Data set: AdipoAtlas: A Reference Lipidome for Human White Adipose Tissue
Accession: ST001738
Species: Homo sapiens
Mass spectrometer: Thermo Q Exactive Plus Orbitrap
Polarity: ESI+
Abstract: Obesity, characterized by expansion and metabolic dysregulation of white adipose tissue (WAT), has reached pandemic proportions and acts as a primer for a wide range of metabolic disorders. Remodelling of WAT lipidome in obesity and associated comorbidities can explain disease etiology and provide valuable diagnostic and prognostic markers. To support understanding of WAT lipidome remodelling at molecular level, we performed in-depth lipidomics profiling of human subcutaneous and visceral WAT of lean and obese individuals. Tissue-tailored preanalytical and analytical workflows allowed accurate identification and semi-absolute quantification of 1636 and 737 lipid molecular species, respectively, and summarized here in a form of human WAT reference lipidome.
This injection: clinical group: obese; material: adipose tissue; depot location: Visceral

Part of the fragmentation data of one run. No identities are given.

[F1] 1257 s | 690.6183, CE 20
mz,intensity
394.3520,999
393.3461,889
129.1025,831
59.0501,635
412.3636,528
175.1338,321
171.1377,320
411.3586,306
117.0917,292
155.0814,177

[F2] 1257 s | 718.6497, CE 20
mz,intensity
59.0500,999
117.0914,492
175.1328,426
233.1741,208
57.0344,202
115.0756,184
577.5176,167
87.0445,159
99.0812,98
133.0859,90

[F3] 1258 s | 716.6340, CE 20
mz,intensity
101.0602,999
59.0501,350
133.0863,192
117.0914,178
89.0605,136
177.1131,114
424.3355,109
146.0928,100
145.8815,99
250.1608,89

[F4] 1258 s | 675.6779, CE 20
mz,intensity
379.3317,999
59.0501,957
117.0914,842
115.0867,528
397.3430,467
175.1332,453
115.0756,201
176.1370,177
233.1754,149
419.3145,134

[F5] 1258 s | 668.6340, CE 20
mz,intensity
71.0692,999
71.0647,694
199.1328,508
215.1275,190
59.0501,172
311.2933,127
283.2638,109
199.0362,98
203.2278,94
150.8047,92

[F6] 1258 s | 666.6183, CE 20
mz,intensity
59.0501,999
554.3400,969
610.3973,908
117.0913,658
553.3370,560
498.2779,289
175.1329,283
233.1748,270
609.3968,245
497.2690,190

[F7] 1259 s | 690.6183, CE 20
mz,intensity
394.3506,999
129.1024,719
393.3472,644
412.3629,367
59.0501,363
411.3586,298
171.1383,270
117.0914,249
690.6094,140
115.0757,137

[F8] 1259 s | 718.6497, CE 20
mz,intensity
59.0501,999
117.0914,599
175.1331,352
233.1752,240
115.0759,231
577.5176,220
57.0345,218
87.0449,120
157.1226,118
99.0809,115

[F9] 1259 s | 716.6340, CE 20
mz,intensity
101.0603,999
59.0501,248
117.0912,212
133.0863,157
175.1327,157
89.0604,128
177.1123,123
343.9859,75
115.0752,67
575.5055,66

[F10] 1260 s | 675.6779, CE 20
mz,intensity
59.0501,999
117.0917,781
379.3313,663
115.0869,619
175.1331,293
397.3422,291
118.0946,180
393.3484,167
233.1746,131
101.0968,129

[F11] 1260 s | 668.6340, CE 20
mz,intensity
199.1324,999
59.0501,483
563.5079,320
169.0256,270
409.3288,241
438.2322,230
622.4163,209
215.1279,204
232.1490,202
555.3259,201

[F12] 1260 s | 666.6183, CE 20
mz,intensity
59.0500,999
610.4036,823
71.0649,792
71.0694,757
117.0917,695
554.3392,681
553.3350,386
175.1331,337
497.2722,292
498.2764,279

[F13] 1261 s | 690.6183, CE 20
mz,intensity
394.3524,999
393.3474,881
129.1025,669
412.3618,460
59.0501,451
117.0915,319
411.3586,309
171.1382,255
175.1329,171
73.0293,158

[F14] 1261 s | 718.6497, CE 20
mz,intensity
59.0501,999
117.0915,529
175.1328,335
233.1747,222
57.0345,215
577.5175,178
115.0757,165
101.0604,158
137.1067,110
101.0965,99

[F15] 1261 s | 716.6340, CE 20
mz,intensity
101.0603,999
59.0502,326
117.0915,260
133.0860,170
89.0604,139
175.1333,132
177.1120,124
575.5085,83
101.0968,78
516.4680,78

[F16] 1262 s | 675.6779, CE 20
mz,intensity
59.0501,999
379.3315,851
117.0913,716
115.0873,485
175.1331,327
115.0759,223
176.1357,192
397.3413,187
233.1743,152
118.0946,149

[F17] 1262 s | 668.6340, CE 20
mz,intensity
199.1333,999
59.0501,639
311.2973,466
117.0912,393
215.1283,377
470.3950,271
266.0990,253
255.7407,210
115.0754,196
98.9926,187

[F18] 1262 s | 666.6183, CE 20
mz,intensity
59.0501,999
554.3391,882
610.4014,769
117.0917,493
553.3390,405
175.1331,325
498.2755,275
233.1760,189
497.2746,161
133.0853,149

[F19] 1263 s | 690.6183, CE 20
mz,intensity
394.3517,999
393.3483,715
129.1026,541
59.0501,414
412.3620,409
117.0915,345
411.3588,344
171.1377,222
133.0863,168
57.0345,132

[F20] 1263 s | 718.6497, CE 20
mz,intensity
59.0501,999
117.0913,610
175.1328,391
233.1751,311
115.0759,288
577.5203,288
101.0967,197
87.0449,153
57.0345,147
99.0812,141

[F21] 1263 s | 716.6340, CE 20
mz,intensity
101.0603,999
59.0501,340
117.0916,251
133.0857,176
89.0605,163
175.1331,152
575.5021,109
233.1746,105
525.4323,86
57.0343,84

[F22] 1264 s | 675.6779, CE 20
mz,intensity
59.0501,999
117.0914,842
379.3321,590
175.1331,461
115.0870,413
397.3433,304
118.0949,178
233.1746,173
115.0759,165
99.0813,95

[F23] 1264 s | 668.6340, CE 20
mz,intensity
199.1329,999
215.1286,578
59.0501,547
117.0909,330
283.2618,279
409.3326,262
330.0854,237
109.0939,217
128.9758,217
301.7747,216

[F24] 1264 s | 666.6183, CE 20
mz,intensity
59.0501,999
610.4006,946
554.3395,898
117.0915,683
553.3373,592
498.2752,441
175.1328,422
497.2727,340
609.3998,261
233.1753,203

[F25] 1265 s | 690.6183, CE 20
mz,intensity
71.0681,999
394.3508,706
393.3462,571
129.1026,508
59.0501,414
412.3637,392
411.3590,261
117.0916,247
171.1383,191
175.1334,169

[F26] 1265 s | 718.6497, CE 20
mz,intensity
59.0501,999
117.0913,485
175.1335,304
577.5215,267
115.0759,209
233.1752,189
99.0810,183
57.0344,158
108.0864,148
101.0966,139

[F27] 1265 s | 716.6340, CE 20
mz,intensity
101.0601,999
59.0502,340
117.0914,322
89.0605,202
133.0864,145
159.1023,133
575.5093,128
175.1331,105
87.0451,99
115.0757,95

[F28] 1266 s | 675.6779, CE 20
mz,intensity
59.0501,999
117.0915,818
379.3323,791
115.0871,442
397.3420,343
175.1333,325
176.1367,183
115.0762,161
361.3238,140
118.0945,139

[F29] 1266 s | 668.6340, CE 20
mz,intensity
199.1332,999
59.0501,996
215.1282,529
117.0913,428
369.3013,362
115.0752,313
87.0451,254
215.7946,250
337.9740,249
90.9425,234

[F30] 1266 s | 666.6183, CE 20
mz,intensity
59.0500,999
117.0914,816
610.4022,671
554.3392,670
175.1329,359
609.3992,300
553.3354,290
498.2751,263
497.2708,202
233.1745,174

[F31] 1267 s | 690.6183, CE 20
mz,intensity
394.3513,999
393.3482,731
129.1022,594
59.0501,535
411.3570,465
412.3629,453
171.1386,374
117.0914,298
115.0760,190
175.1328,145

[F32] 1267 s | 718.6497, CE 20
mz,intensity
59.0501,999
71.0685,922
117.0913,482
175.1332,407
115.0758,243
57.0344,229
577.5172,197
71.0640,186
233.1753,153
87.0446,133

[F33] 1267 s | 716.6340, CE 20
mz,intensity
101.0603,999
59.0502,416
117.0914,335
133.0859,180
175.1331,178
177.1125,175
89.0604,162
575.5033,134
233.1753,127
87.0446,120

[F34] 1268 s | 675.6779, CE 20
mz,intensity
59.0501,999
117.0915,808
379.3317,717
115.0870,579
175.1329,419
397.3425,249
115.0760,202
233.1750,181
118.0950,113
393.3481,106

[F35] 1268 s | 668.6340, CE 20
mz,intensity
199.1329,999
59.0501,782
215.1281,367
133.0865,331
117.0912,320
369.2996,294
283.2626,278
175.1326,276
311.2946,257
178.0308,238

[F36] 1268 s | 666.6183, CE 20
mz,intensity
59.0501,999
554.3392,709
610.4034,666
117.0914,610
553.3365,439
175.1330,292
498.2743,236
497.2737,196
609.3940,185
233.1745,175

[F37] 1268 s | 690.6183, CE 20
mz,intensity
394.3517,999
393.3482,930
129.1024,802
59.0501,639
412.3620,549
117.0916,485
411.3591,436
171.1376,301
233.1748,222
376.3398,203

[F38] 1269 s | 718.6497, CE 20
mz,intensity
59.0501,999
117.0914,435
175.1332,314
577.5150,237
233.1748,217
115.0758,205
87.0449,147
57.0345,140
101.0965,106
99.0811,81

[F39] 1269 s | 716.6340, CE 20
mz,intensity
71.0675,999
101.0602,931
59.0501,449
117.0915,280
89.0604,178
133.0862,166
575.5045,106
175.1325,100
233.1741,95
177.1112,91

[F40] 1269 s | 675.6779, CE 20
mz,intensity
59.0501,999
117.0914,788
379.3327,675
115.0868,429
175.1327,388
397.3421,308
233.1750,231
118.0949,177
115.0755,152
57.0345,142

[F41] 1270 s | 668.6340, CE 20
mz,intensity
199.1334,999
59.0501,763
215.1290,733
117.0916,425
283.2641,255
151.1501,246
142.8664,221
95.0857,216

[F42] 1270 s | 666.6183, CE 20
mz,intensity
59.0500,999
610.4008,989
554.3378,904
117.0915,869
553.3336,646
497.2731,381
498.2749,328
175.1332,299
609.3981,255
115.0756,218

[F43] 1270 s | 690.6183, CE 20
mz,intensity
394.3505,999
129.1025,742
393.3487,650
59.0501,556
412.3637,380
117.0914,351
411.3576,328
171.1382,240
175.1326,206
73.0294,132

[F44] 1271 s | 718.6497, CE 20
mz,intensity
59.0501,999
117.0915,575
175.1325,317
577.5172,246
57.0344,225
115.0756,202
233.1751,195
101.0965,151
108.0863,141
87.0447,132

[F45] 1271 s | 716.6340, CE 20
mz,intensity
101.0603,999
59.0501,581
117.0917,380
133.0860,206
233.1749,171
175.1329,151
177.1127,120
575.5076,110
87.0447,100
89.0605,98

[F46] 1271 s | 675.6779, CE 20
mz,intensity
117.0914,999
59.0501,941
379.3319,862
115.0869,621
175.1328,373
397.3455,332
115.0759,191
233.1751,128
393.3448,111
99.0811,101

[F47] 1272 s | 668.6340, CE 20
mz,intensity
59.0501,999
199.1336,867
117.0916,485
369.3016,413
215.1283,285
283.2644,283
383.3183,280
660.4863,255
50.0186,222
210.0253,221

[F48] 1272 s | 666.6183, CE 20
mz,intensity
59.0501,999
610.4012,833
554.3383,739
117.0915,610
175.1327,497
553.3329,455
233.1750,245
497.2714,243
498.2793,221
115.0762,191

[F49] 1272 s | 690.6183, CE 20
mz,intensity
394.3509,999
393.3477,883
129.1026,761
59.0501,669
412.3614,594
117.0913,408
171.1381,398
411.3582,369
175.1334,287
233.1743,255

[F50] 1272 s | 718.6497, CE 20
mz,intensity
59.0501,999
117.0915,594
175.1327,329
233.1753,289
57.0344,251
115.0757,205
577.5186,183
87.0448,164
108.0860,134
166.1275,107

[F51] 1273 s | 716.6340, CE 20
mz,intensity
101.0603,999
59.0501,454
117.0910,422
175.1333,215
89.0603,160
133.0859,139
575.5066,126
57.0344,86
337.0080,79
233.1745,78

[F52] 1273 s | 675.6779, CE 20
mz,intensity
71.0675,999
59.0501,907
379.3321,762
117.0915,716
115.0870,417
175.1330,331
397.3428,247
233.1744,217
101.0967,127
115.0760,127

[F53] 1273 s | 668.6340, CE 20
mz,intensity
59.0501,999
199.1332,839
117.0915,535
215.1286,306
283.2642,216
311.2932,201
197.0479,200
563.5043,198
175.1337,191
286.1402,185

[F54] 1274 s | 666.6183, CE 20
mz,intensity
59.0501,999
554.3389,694
610.4029,663
117.0913,590
553.3356,481
175.1330,343
233.1746,294
497.2708,273
609.3983,189
498.2738,155

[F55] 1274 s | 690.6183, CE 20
mz,intensity
394.3508,999
59.0501,962
393.3479,690
129.1026,656
117.0914,479
411.3578,466
412.3631,463
171.1378,305
175.1328,218
115.0756,217

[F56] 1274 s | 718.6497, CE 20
mz,intensity
59.0501,999
117.0914,593
175.1325,371
233.1752,256
115.0753,240
87.0446,186
577.5195,177
108.0863,123
57.0345,118
157.1223,103

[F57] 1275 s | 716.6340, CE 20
mz,intensity
101.0603,999
59.0501,376
117.0913,291
133.0863,246
89.0604,187
575.4986,127
175.1330,125
115.0757,111
233.1746,105
177.1123,78

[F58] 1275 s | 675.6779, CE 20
mz,intensity
59.0501,999
379.3308,766
117.0914,758
115.0870,398
175.1335,385
397.3402,308
115.0760,183
233.1754,165
101.0968,116
57.0344,110

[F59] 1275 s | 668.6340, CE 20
mz,intensity
71.0655,999
71.0699,536
199.1332,501
59.0501,287
175.1329,193
117.0910,168
215.1275,165
369.3029,158
89.0601,126
563.4958,110

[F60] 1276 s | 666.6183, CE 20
mz,intensity
59.0501,999
610.4019,688
117.0913,678
554.3371,642
553.3361,393
175.1328,347
497.2722,305
498.2731,244
233.1747,238
609.3974,200

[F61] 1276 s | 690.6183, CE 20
mz,intensity
394.3507,999
129.1025,838
393.3478,816
59.0500,691
412.3623,452
411.3608,361
117.0910,353
171.1380,274
175.1335,232
115.0758,178

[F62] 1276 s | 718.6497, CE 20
mz,intensity
59.0501,999
117.0914,614
175.1327,355
115.0756,309
577.5168,302
233.1745,286
57.0347,223
87.0449,157
291.2162,143
101.0966,143

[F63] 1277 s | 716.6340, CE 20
mz,intensity
101.0602,999
59.0501,497
117.0916,286
133.0860,203
89.0605,141
177.1126,125
175.1327,113
575.5037,113
503.3095,86
452.2227,65

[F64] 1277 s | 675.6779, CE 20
mz,intensity
59.0501,999
117.0914,716
379.3323,688
115.0871,577
175.1331,367
397.3418,271
115.0759,174
233.1757,160
393.3492,155
57.0345,123

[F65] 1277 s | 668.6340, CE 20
mz,intensity
199.1332,999
59.0501,782
117.0915,536
215.1286,346
133.0861,302
311.2947,285
369.2991,272
395.3191,247
513.6830,221
130.8325,197

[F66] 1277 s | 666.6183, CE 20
mz,intensity
71.0676,999
59.0501,829
117.0914,656
610.4012,642
554.3369,625
175.1330,380
553.3345,364
498.2751,220
609.4006,171
497.2707,167

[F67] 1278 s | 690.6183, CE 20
mz,intensity
394.3507,999
59.0501,667
393.3473,629
129.1025,578
412.3601,451
117.0915,402
411.3582,305
171.1383,240
233.1756,195
175.1327,186

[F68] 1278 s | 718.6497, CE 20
mz,intensity
59.0501,999
117.0915,496
175.1330,285
115.0758,247
233.1756,207
577.5192,193
57.0345,192
157.1224,147
87.0447,141
99.0811,107

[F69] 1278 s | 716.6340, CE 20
mz,intensity
101.0603,999
59.0501,434
117.0914,238
175.1330,229
133.0860,204
177.1122,135
115.0757,114
103.0760,101
159.1019,92
73.0293,85

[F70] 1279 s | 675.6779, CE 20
mz,intensity
59.0501,999
117.0914,715
379.3316,714
115.0870,539
175.1331,331
397.3428,231
233.1756,208
115.0760,187
57.0345,150
87.0450,113

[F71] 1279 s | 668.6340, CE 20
mz,intensity
199.1336,999
59.0502,617
215.1290,323
117.0915,276
668.6358,249
106.0507,210
468.6530,206
106.0636,206
305.2188,199

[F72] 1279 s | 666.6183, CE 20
mz,intensity
59.0501,999
117.0914,692
610.4006,686
554.3389,675
553.3348,370
175.1334,249
498.2759,223
609.3987,216
497.2698,206
233.1749,198

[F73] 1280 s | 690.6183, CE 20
mz,intensity
394.3515,999
393.3467,819
59.0501,794
129.1024,665
412.3629,486
117.0915,420
411.3596,383
171.1381,330
115.0756,288
175.1331,175

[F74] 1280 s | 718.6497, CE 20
mz,intensity
59.0501,999
117.0915,572
175.1328,350
577.5206,273
233.1746,246
57.0345,200
115.0759,186
157.1225,130
87.0449,94
291.2156,93

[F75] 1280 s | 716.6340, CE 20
mz,intensity
101.0602,999
117.0913,463
59.0501,409
175.1334,200
575.5027,191
133.0865,182
177.1122,139
89.0606,102
115.0751,95
233.1750,85

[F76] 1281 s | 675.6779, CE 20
mz,intensity
59.0501,999
117.0915,695
379.3315,644
115.0871,473
175.1327,409
397.3436,273
115.0757,197
233.1754,171
57.0345,128
393.3476,120

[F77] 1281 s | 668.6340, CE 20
mz,intensity
199.1333,999
59.0501,875
117.0913,839
215.1279,522
409.3336,399
369.3014,352
115.0758,347
175.1335,336
133.0864,309
651.0195,298

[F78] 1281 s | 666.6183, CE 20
mz,intensity
59.0501,999
554.3383,713
117.0914,706
610.4022,617
553.3372,413
175.1331,315
497.2719,233
233.1750,179
498.2749,177
609.3965,149

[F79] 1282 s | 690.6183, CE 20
mz,intensity
71.0682,999
394.3513,847
59.0501,611
129.1026,611
393.3475,588
412.3627,438
117.0912,412
411.3600,293
171.1378,285
175.1328,250

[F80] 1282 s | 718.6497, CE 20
mz,intensity
59.0501,999
117.0915,509
175.1331,311
233.1748,260
115.0760,251
577.5179,231
57.0345,207
101.0967,111
99.0809,110
87.0447,104

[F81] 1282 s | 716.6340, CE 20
mz,intensity
101.0603,999
59.0501,419
117.0914,312
175.1331,222
89.0606,160
575.5050,146
133.0862,141
233.1750,132
177.1119,105
115.0759,70

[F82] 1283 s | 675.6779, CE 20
mz,intensity
59.0501,999
117.0914,853
379.3319,829
115.0870,456
175.1331,328
397.3418,313
233.1744,197
57.0345,164
115.0756,131
393.3461,129

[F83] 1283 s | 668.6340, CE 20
mz,intensity
199.1332,999
59.0500,904
117.0912,614
175.1328,582
215.1283,493
409.3297,385
283.2646,276
369.2999,264
87.0448,258
99.0811,245

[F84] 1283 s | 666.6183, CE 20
mz,intensity
59.0501,999
610.4009,740
117.0914,717
554.3408,680
553.3347,498
175.1330,375
609.3992,215
497.2736,215
498.2761,195
233.1754,194

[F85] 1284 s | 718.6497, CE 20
mz,intensity
59.0501,999
71.0690,468
117.0915,431
175.1332,286
57.0345,218
71.0644,188
115.0759,175
577.5212,175
233.1756,138
108.0864,136

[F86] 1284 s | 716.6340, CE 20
mz,intensity
101.0602,999
59.0501,678
117.0913,380
133.0860,272
175.1328,219
89.0605,194
177.1133,156
233.1748,150
57.0344,142
73.0294,105

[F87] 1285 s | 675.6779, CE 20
mz,intensity
59.0501,999
117.0914,756
379.3327,685
115.0871,437
175.1330,309
397.3426,270
233.1748,238
115.0757,202
57.0345,151
101.0965,129

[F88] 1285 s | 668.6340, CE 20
mz,intensity
199.1330,999
59.0501,787
215.1279,386
117.0913,383
326.7721,212
639.4360,211
73.0290,201

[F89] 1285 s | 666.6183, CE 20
mz,intensity
59.0501,999
117.0913,597
610.4010,590
554.3389,580
175.1327,412
553.3361,298
497.2733,238
498.2751,196
233.1738,163
115.0755,162

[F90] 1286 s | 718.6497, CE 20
mz,intensity
59.0501,999
117.0914,527
175.1330,315
115.0758,271
233.1750,246
577.5177,219
57.0345,190
87.0449,122
99.0812,110
157.1226,80

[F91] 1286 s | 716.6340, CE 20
mz,intensity
101.0603,999
71.0659,677
59.0501,559
117.0914,322
71.0702,270
175.1331,233
133.0862,205
575.5013,156
177.1123,136
89.0605,130

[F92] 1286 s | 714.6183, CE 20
mz,intensity
59.0501,999
117.0912,760
175.1334,559
551.5019,373
57.0345,284
80.9443,273
214.8382,263
95.8921,242
233.1751,238
168.2140,219

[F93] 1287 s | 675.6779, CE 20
mz,intensity
59.0500,999
379.3317,831
117.0914,784
115.0870,436
175.1331,384
397.3409,295
115.0756,225
393.3469,155
233.1739,152
57.0344,127

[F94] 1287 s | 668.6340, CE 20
mz,intensity
59.0502,999
199.1326,777
215.1274,306
409.3310,303
117.0917,300
369.2991,298
311.2945,215
395.9791,198
57.0342,187
83.0609,176

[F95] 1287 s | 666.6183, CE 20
mz,intensity
59.0501,999
117.0914,619
610.4022,528
554.3381,519
553.3369,367
175.1332,306
497.2713,283
498.2759,209
609.3989,178
115.0756,144

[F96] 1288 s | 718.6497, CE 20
mz,intensity
59.0501,999
117.0914,485
175.1331,312
577.5209,250
233.1755,237
57.0344,193
115.0756,177
108.0862,119
101.0967,101
87.0448,92

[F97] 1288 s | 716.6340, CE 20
mz,intensity
101.0603,999
59.0500,541
117.0914,380
133.0860,265
175.1332,178
233.1752,175
177.1126,151
89.0604,150
575.5038,148
87.0447,128

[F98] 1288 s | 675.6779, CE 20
mz,intensity
59.0501,999
117.0914,682
379.3315,642
115.0869,566
175.1338,395
397.3434,366
233.1747,204
115.0758,182
57.0344,137
118.0947,137

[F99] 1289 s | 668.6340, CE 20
mz,intensity
59.0501,999
199.1334,816
117.0914,485
215.1282,382
175.1328,362
311.2950,262
563.5019,253
233.1729,226
395.3157,200
115.0751,198

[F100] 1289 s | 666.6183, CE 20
mz,intensity
59.0501,999
117.0914,770
554.3380,680
610.4010,666
553.3364,415
175.1329,349
498.2764,284
497.2721,272
233.1743,206
609.3965,194
